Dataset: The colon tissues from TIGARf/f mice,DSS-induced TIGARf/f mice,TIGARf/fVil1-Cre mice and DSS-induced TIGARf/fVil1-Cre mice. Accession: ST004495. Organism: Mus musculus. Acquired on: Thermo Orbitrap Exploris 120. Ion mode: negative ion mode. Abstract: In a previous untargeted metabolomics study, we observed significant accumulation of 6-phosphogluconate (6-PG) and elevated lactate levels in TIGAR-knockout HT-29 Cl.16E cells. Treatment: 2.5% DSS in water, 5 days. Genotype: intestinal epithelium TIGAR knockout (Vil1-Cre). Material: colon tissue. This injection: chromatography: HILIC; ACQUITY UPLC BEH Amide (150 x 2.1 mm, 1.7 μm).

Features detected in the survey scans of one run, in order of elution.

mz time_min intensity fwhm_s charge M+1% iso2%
241.2173 1.06 2.6e5 5 - - -
294.0054 1.06 1.9e5 2 - - -
170.0282 1.06 1.7e5 1 - - -
80.9652 1.06 1.6e5 2 - - -
271.0837 1.06 3.1e5 2 - - -
428.1703 1.06 3.1e5 2 - - -
299.0062 1.06 1.9e5 5 - - -
179.0238 1.06 1.8e5 3 - - -
442.2915 1.06 1.6e5 5 - - -
475.3426 1.07 4.3e5 1 1 29 -
333.1561 1.07 3.1e5 2 - - -
421.1409 1.07 2.2e5 1 - - -
475.2615 1.07 2.1e5 2 - - -
168.0302 1.07 1.8e5 3 - - -
203.0823 1.07 1.4e6 2 1 12 -
283.1105 1.07 5.6e5 1 1 15 -
385.3107 1.07 4.9e5 2 1 30 -
283.1374 1.07 3.9e5 3 - - -
385.2355 1.07 3.1e5 2 - - -
309.1530 1.07 3.0e5 5 1 21 -
335.0232 1.07 2.1e5 2 - - -
235.0828 1.07 1.8e5 1 - - -
559.2914 1.07 1.5e5 2 - - -
303.2330 1.08 1.1e6 2 - - -
515.3374 1.08 5.8e5 2 1 34 -
208.0728 1.08 5.1e5 1 - - -
387.3265 1.08 4.0e5 2 1 30 -
231.9436 1.08 3.1e5 7 - - -
256.1168 1.08 1.7e5 2 - - -
253.1432 1.08 1.2e6 4 - - -
291.2330 1.08 4.6e5 1 1 21 -
448.1740 1.08 3.5e5 2 - - -
428.1857 1.08 2.5e5 1 - - -
447.3454 1.08 2.5e5 1 - - -
501.3581 1.08 1.9e5 2 - - -
383.2953 1.08 1.7e5 1 - - -
421.1561 1.08 1.6e5 2 - - -
439.2828 1.09 1.1e6 2 1 29 -
505.1350 1.09 9.5e5 2 1 26 -
324.1066 1.09 8.3e5 1 1 13 -
121.0292 1.09 8.1e5 1 - - -
361.3118 1.09 7.4e5 2 1 31 -
153.0227 1.09 6.0e5 2 - - -
523.3018 1.09 3.2e5 1 - - -
330.7622 1.09 2.7e5 1 - - -
521.2860 1.09 2.5e5 1 - - -
442.2574 1.09 2.0e5 1 - - -
488.1195 1.09 1.9e5 1 - - -
444.2731 1.09 1.8e5 1 - - -
573.3317 1.09 1.7e5 1 - - -
430.3536 1.09 1.6e5 2 - - -
403.1348 1.09 1.6e5 1 - - -
135.0452 1.09 1.3e6 2 - - -
321.1320 1.09 1.2e6 2 1 18 -
487.1973 1.09 7.4e5 1 1 31 -
154.0636 1.09 5.8e5 2 - - -
201.0255 1.09 4.9e5 15 - - -
419.3140 1.09 4.4e5 2 - - -
339.3268 1.09 4.2e5 2 - - -
101.0608 1.09 4.1e5 3 - - -
351.3263 1.09 3.9e5 1 - - -
328.7644 1.09 2.9e5 1 - - -
417.2984 1.09 2.9e5 2 - - -
182.0584 1.09 2.1e5 2 - - -
297.2437 1.09 1.8e5 3 - - -
403.2121 1.10 1.1e6 2 1 20 -
415.2838 1.10 6.8e5 2 1 28 -
343.1910 1.10 6.4e5 1 - - -
437.2669 1.10 5.6e5 2 - - -
167.1441 1.10 3.6e5 2 - - -
713.5481 1.10 2.6e5 1 - - -
213.1860 1.10 2.4e5 3 - - -
711.5335 1.10 2.3e5 1 - - -
767.5203 1.10 5.8e5 1 - - -
150.0019 1.10 5.4e5 1 - - -
577.2737 1.10 4.0e5 1 - - -
593.3824 1.10 3.9e5 1 - - -
227.2017 1.10 3.8e5 6 - - -
498.2450 1.10 3.7e5 1 - - -
709.5169 1.10 3.2e5 1 - - -
148.0404 1.10 3.1e5 2 - - -
689.5475 1.10 3.0e5 1 - - -
135.9710 1.10 2.8e5 3 - - -
511.2438 1.10 2.6e5 1 - - -
759.4480 1.10 2.6e5 1 - - -
489.2527 1.10 2.3e5 1 - - -
507.2262 1.10 2.2e5 1 - - -
471.1824 1.10 2.1e5 1 - - -
508.2247 1.10 1.9e5 1 - - -
525.3920 1.10 1.7e5 1 - - -
663.5346 1.10 1.3e6 1 1 40 -
146.0248 1.10 1.2e6 2 - - -
396.2514 1.10 1.1e6 1 1 27 -
389.2222 1.10 7.3e5 1 - - -
427.2519 1.10 5.4e5 1 - - -
432.2155 1.10 4.6e5 1 - - -
701.4919 1.10 4.4e5 2 - - -
82.8168 1.10 4.0e5 1 - - -
323.2961 1.10 2.9e5 2 - - -
119.9470 1.10 2.8e5 9 - - -
691.5641 1.10 2.8e5 1 - - -
321.2803 1.10 2.5e5 1 - - -
531.3321 1.10 1.9e5 1 - - -
391.2828 1.11 1.4e6 1 1 22 -
661.5169 1.11 1.3e6 1 1 47 -
319.2642 1.11 9.8e5 1 - - -
683.5023 1.11 8.5e5 1 - - -
639.5326 1.11 4.9e5 1 - - -
317.2489 1.11 4.7e5 1 - - -
392.2416 1.11 4.1e5 1 - - -
393.2988 1.11 3.2e5 1 - - -
205.9784 1.11 2.7e5 1 - - -
199.1703 1.11 2.6e5 2 - - -
473.2834 1.11 2.0e5 2 - - -
427.2848 1.11 1.8e5 6 - - -
637.5180 1.11 1.4e6 1 - - -
403.2252 1.11 1.2e6 1 - - -
370.2358 1.11 1.1e6 1 - - -
219.1058 1.11 9.3e5 1 - - -
259.0834 1.11 6.6e5 1 - - -
297.2802 1.12 1.0e6 2 - - -
251.0959 1.12 6.9e5 1 - - -
401.2360 1.12 6.4e5 1 - - -
649.4580 1.12 5.3e5 1 - - -
549.3197 1.12 3.8e5 1 - - -
76.3118 1.12 2.5e5 1 - - -
647.4445 1.12 1.0e6 2 - - -
366.2256 1.12 9.7e5 2 - - -
379.2251 1.12 8.4e5 2 - - -
625.4603 1.12 8.3e5 1 - - -
361.1912 1.12 7.9e5 1 - - -
209.9900 1.12 7.9e5 4 - - -
739.5960 1.12 5.3e5 2 - - -
691.4872 1.12 5.2e5 1 - - -
589.5178 1.13 1.2e6 1 - - -
645.4291 1.13 9.7e5 2 - - -
379.2515 1.13 9.4e5 2 - - -
368.2212 1.13 7.6e5 3 - - -
293.2488 1.13 6.7e5 2 - - -
346.2356 1.13 5.2e5 2 - - -
75.8089 1.13 1.1e6 1 - - -
401.2095 1.13 9.8e5 2 - - -
377.2359 1.13 9.3e5 2 - - -
498.3545 1.13 8.4e5 5 - - -
70.3127 1.13 8.0e5 2 - - -
414.2260 1.13 7.0e5 2 - - -
623.4446 1.13 6.6e5 1 - - -
348.2514 1.13 4.8e5 2 - - -
205.1964 1.13 4.4e5 1 - - -
236.1054 1.13 3.9e5 2 - - -
255.1239 1.13 3.3e5 2 - - -
117.9287 1.14 9.0e5 11 - - -
711.4582 1.14 6.0e5 3 - - -
134.0473 1.14 5.5e5 3 - - -
561.4881 1.14 1.3e6 2 - - -
364.2102 1.14 1.0e6 2 - - -
470.3231 1.14 3.5e5 4 - - -
207.1390 1.15 1.4e6 2 - - -
693.4286 1.15 1.4e6 1 - - -
559.4719 1.15 1.3e6 1 - - -
385.1909 1.15 1.2e6 2 - - -
81.8089 1.15 7.9e5 1 - - -
191.1804 1.15 1.2e6 1 - - -
425.2092 1.15 8.1e5 2 - - -
428.1842 1.15 6.2e5 2 - - -
363.2093 1.15 4.0e5 1 - - -
223.0282 1.15 3.6e5 15 - - -
673.4468 1.16 9.7e5 1 - - -
621.4286 1.16 7.3e5 1 - - -
392.2206 1.16 7.1e5 2 - - -
491.2387 1.16 4.0e5 2 - - -
325.2170 1.16 1.3e6 1 - - -
601.4467 1.16 1.2e6 1 - - -
376.2156 1.16 9.6e5 1 - - -
687.4578 1.16 8.8e5 1 - - -
603.4388 1.16 7.9e5 2 - - -
555.4396 1.16 7.8e5 1 - - -
405.2279 1.16 7.3e5 1 - - -
326.1877 1.16 4.8e5 3 - - -
214.0986 1.16 4.5e5 1 - - -
549.4284 1.17 1.2e6 1 1 34 -
509.4567 1.17 1.0e6 1 - - -
359.2201 1.17 7.1e5 3 - - -
811.6764 1.17 6.7e5 1 - - -
639.4577 1.17 4.7e5 1 - - -
254.2123 1.17 4.4e5 2 - - -
461.2932 1.17 4.0e5 1 - - -
134.0472 1.17 3.4e5 12 - - -
138.0197 1.17 3.0e5 7 - - -
547.4124 1.17 2.9e5 1 - - -
313.1915 1.17 6.2e5 1 - - -
685.4319 1.17 6.1e5 1 - - -
613.4415 1.17 5.8e5 1 - - -
631.4315 1.17 5.3e5 1 - - -
318.2052 1.17 4.8e5 1 - - -
338.1951 1.17 4.3e5 1 - - -
478.3646 1.17 3.3e5 1 - - -
185.1545 1.17 3.3e5 1 - - -
135.0450 1.18 7.7e5 1 - - -
351.1934 1.18 4.7e5 1 - - -
417.2242 1.18 3.6e5 1 - - -
432.1936 1.18 3.2e5 2 - - -
239.2016 1.18 1.1e6 2 - - -
172.0642 1.18 1.1e6 1 - - -
171.1027 1.18 7.0e5 2 - - -
244.8971 1.18 6.1e5 11 - - -
519.4391 1.18 5.8e5 1 - - -
192.9811 1.18 3.8e5 1 - - -
491.3204 1.18 3.5e5 1 - - -
187.0976 1.18 3.0e5 1 - - -
181.0505 1.18 2.5e5 3 - - -
212.0827 1.18 1.9e5 1 - - -
155.0098 1.19 5.2e5 1 - - -
159.0564 1.19 3.6e5 1 - - -
501.2417 1.19 3.3e5 1 - - -
119.9469 1.19 3.3e5 2 - - -
442.1387 1.19 3.1e5 1 - - -
467.3488 1.19 3.0e5 13 - - -
321.2436 1.19 2.3e5 1 - - -
269.0456 1.19 2.0e5 1 - - -
321.2047 1.19 1.9e5 1 - - -
124.9993 1.19 1.6e5 1 - - -
361.1322 1.19 8.8e5 2 - - -
505.4237 1.19 6.6e5 1 1 34 -
587.4264 1.19 3.5e5 1 1 43 -
169.1234 1.19 2.7e5 2 - - -
312.1801 1.19 8.9e5 1 - - -
477.3922 1.19 6.7e5 1 1 28 -
292.1895 1.19 5.7e5 1 1 17 -
166.0146 1.19 5.1e5 2 - - -
165.0669 1.19 5.1e5 2 - - -
559.3957 1.19 4.6e5 1 - - -
319.2280 1.19 4.3e5 3 - - -
323.1896 1.19 3.5e5 1 - - -
385.1899 1.19 2.5e5 1 - - -
394.1820 1.19 2.3e5 1 - - -
285.1604 1.19 2.3e5 2 - - -
321.1742 1.19 2.3e5 2 - - -
311.2592 1.19 1.6e5 2 - - -
391.2074 1.20 1.3e6 2 1 17 -
473.2107 1.20 4.8e5 2 1 27 -
333.2048 1.20 3.1e5 2 - - -
403.1632 1.20 1.8e5 1 - - -
555.2140 1.20 1.7e5 1 - - -
435.3592 1.20 1.6e5 11 - - -
255.0661 1.20 1.6e5 1 - - -
337.3113 1.20 1.6e5 13 - - -
307.1892 1.20 1.3e6 2 1 15 -
85.0295 1.20 2.3e5 2 - - -
531.3326 1.20 2.2e5 2 1 33 -
389.1921 1.20 1.7e5 2 - - -
310.1639 1.20 1.7e5 3 - - -
259.0724 1.21 3.5e5 2 - - -
172.0404 1.21 5.4e5 2 - - -
489.2126 1.21 4.0e5 4 1 32 -
115.0401 1.21 2.2e5 3 - - -
331.1891 1.22 8.2e5 1 1 19 -
295.1891 1.22 4.9e5 2 - - -
519.3689 1.22 3.9e5 2 1 36 -
343.2274 1.22 2.7e5 2 1 20 -
454.2918 1.22 2.0e5 2 - - -
429.1912 1.22 1.9e5 1 - - -
334.1636 1.22 1.6e5 1 - - -
305.1734 1.22 9.2e5 1 1 15 -
369.2755 1.22 2.1e5 2 - - -
308.1479 1.22 1.6e5 1 - - -
285.0993 1.23 2.1e5 2 - - -
201.0669 1.23 8.6e5 2 1 11 -
439.3176 1.23 2.1e5 14 - - -
297.2435 1.24 1.4e6 5 - - -
258.0884 1.24 3.4e5 3 - - -
379.2461 1.24 2.1e5 3 - - -
363.1759 1.24 6.2e5 2 1 17 -
247.1704 1.24 3.5e5 2 - - -
284.1480 1.24 3.3e5 2 - - -
264.1581 1.24 2.3e5 2 - - -
527.1827 1.24 1.6e5 1 - - -
355.3211 1.24 1.6e5 2 - - -
208.9875 1.25 2.0e5 4 - - -
116.9725 1.25 1.9e5 10 - - -
283.2279 1.25 1.9e5 2 - - -
246.0884 1.25 1.7e5 2 - - -
167.0615 1.25 1.7e5 2 - - -
82.9541 1.25 1.3e6 2 - - -
491.3375 1.25 6.9e5 2 1 31 -
445.1853 1.25 5.0e5 3 1 26 -
84.9512 1.25 4.5e5 2 - - -
483.3140 1.25 2.0e5 2 - - -
312.1718 1.25 1.7e5 14 - - -
347.2586 1.26 9.0e5 2 1 21 -
305.0231 1.26 6.1e5 9 - - -
495.3809 1.26 3.8e5 12 - - -
293.2122 1.26 2.8e5 2 - - -
271.9404 1.26 1.7e5 9 - - -
197.1547 1.26 1.2e6 2 1 13 -
143.9915 1.26 6.2e5 11 - - -
345.2041 1.26 5.9e5 1 1 18 -
305.2123 1.26 5.5e5 1 1 20 -
405.2261 1.26 3.2e5 2 - - -
276.0513 1.26 3.0e5 3 - - -
279.1579 1.26 2.6e5 2 - - -
149.0608 1.26 2.6e5 5 - - -
547.3638 1.26 2.0e5 2 1 35 -
427.2074 1.26 1.8e5 1 - - -
211.1704 1.27 4.8e5 2 1 19 -
396.2666 1.27 2.8e5 1 1 21 -
351.2147 1.27 2.4e5 2 - - -
397.2566 1.27 1.6e5 2 - - -
279.1965 1.27 1.3e6 2 1 18 -
315.2541 1.27 5.3e5 2 1 21 -
207.0121 1.27 3.0e5 2 - - -
361.2000 1.27 1.6e5 1 - - -
160.0405 1.27 7.4e5 3 1 10 -
267.1578 1.27 6.2e5 2 - - -
180.0304 1.27 3.5e5 2 - - -
533.3848 1.27 3.2e5 2 1 30 -
171.0564 1.27 2.9e5 2 - - -
381.1655 1.28 1.2e6 2 1 22 -
299.1628 1.28 1.0e6 2 1 20 -
151.9846 1.28 1.0e6 2 - - -
315.1369 1.28 4.7e5 2 1 20 -
362.1579 1.28 4.6e5 2 1 20 -
397.1394 1.28 3.8e5 2 - - -
119.9470 1.28 3.4e5 9 - - -
225.9267 1.28 3.2e5 9 - - -
577.3512 1.28 2.3e5 1 - - -
463.1685 1.28 2.2e5 1 - - -
523.1902 1.28 1.7e5 1 - - -
96.9423 1.28 1.5e5 2 - - -
225.1108 1.28 6.7e5 2 1 10 -
313.2385 1.28 2.5e5 3 1 25 -
217.0617 1.28 2.4e5 2 - - -
198.9042 1.29 4.6e5 10 - - -
387.0256 1.29 3.9e5 8 - - -
227.0938 1.29 2.9e5 5 - - -
223.1703 1.29 8.3e5 2 - - -
323.2593 1.29 5.0e5 2 1 26 -
362.1716 1.29 2.0e5 1 - - -
325.2173 1.29 1.9e5 2 - - -
301.2172 1.30 1.9e5 2 - - -
144.0455 1.30 1.7e5 3 - - -
308.1901 1.30 1.6e5 1 - - -
253.2173 1.30 1.2e6 1 1 18 -
253.0507 1.30 7.2e5 1 1 16 -
321.2437 1.31 1.0e6 3 1 23 -
231.9435 1.31 3.7e5 10 - - -
335.1463 1.31 2.8e5 2 - - -
335.2208 1.31 2.6e5 2 - - -
403.2466 1.31 1.7e5 3 - - -
417.1481 1.31 1.7e5 1 - - -
219.0775 1.31 6.0e5 2 - - -
159.0564 1.32 1.0e6 1 1 10 -
472.3466 1.32 7.7e5 2 1 32 -
345.2430 1.32 4.6e5 2 1 23 -
381.2620 1.32 3.2e5 3 - - -
275.2017 1.32 3.1e5 2 - - -
151.0513 1.32 2.3e5 1 - - -
167.0462 1.32 2.2e5 1 - - -
189.0669 1.32 7.4e5 2 - - -
307.2279 1.32 5.2e5 1 - - -
369.2254 1.32 4.4e5 2 - - -
171.8853 1.32 2.7e5 10 - - -
247.8923 1.32 2.5e5 10 - - -
224.1656 1.32 1.7e5 1 - - -
309.2056 1.32 1.7e5 2 - - -
178.0510 1.32 1.7e5 8 - - -
148.0074 1.32 1.6e5 1 - - -
287.2228 1.33 9.4e5 2 1 15 -
172.0404 1.33 7.1e5 4 - - -
446.3308 1.33 5.7e5 1 1 28 -
436.2527 1.33 3.1e5 3 - - -
458.3308 1.33 1.9e5 1 - - -
170.8332 1.33 1.7e5 9 - - -
343.2273 1.33 8.6e5 3 1 26 -
401.2307 1.33 7.5e5 2 1 28 -
377.2303 1.33 5.6e5 2 1 18 -
733.4814 1.33 5.0e5 1 1 42 -
466.2993 1.33 4.5e5 1 - - -
470.3251 1.33 4.3e5 5 1 47 -
735.4966 1.33 2.7e5 2 1 47 -
404.2049 1.33 1.7e5 2 - - -
458.2679 1.33 1.6e5 1 - - -
444.3151 1.34 1.1e6 1 1 21 -
196.0251 1.34 8.4e5 1 - - -
273.1859 1.34 4.2e5 1 - - -
1029.5083 1.34 2.6e5 3 - - -
737.5121 1.34 2.0e5 2 1 52 -
121.0295 1.34 1.3e6 4 1 9 -
709.4810 1.34 9.2e5 2 1 47 -
183.1390 1.34 7.6e5 2 - - -
495.2784 1.34 4.7e5 1 1 33 -
216.8804 1.34 3.5e5 10 - - -
199.0070 1.34 2.9e5 1 - - -
218.8764 1.34 2.2e5 9 - - -
516.2404 1.34 1.7e5 1 - - -
440.2839 1.34 1.6e5 1 - - -
707.4654 1.34 1.6e5 1 - - -
418.2992 1.35 9.7e5 1 1 22 -
293.2122 1.35 5.7e5 5 - - -
438.2680 1.35 4.2e5 1 - - -
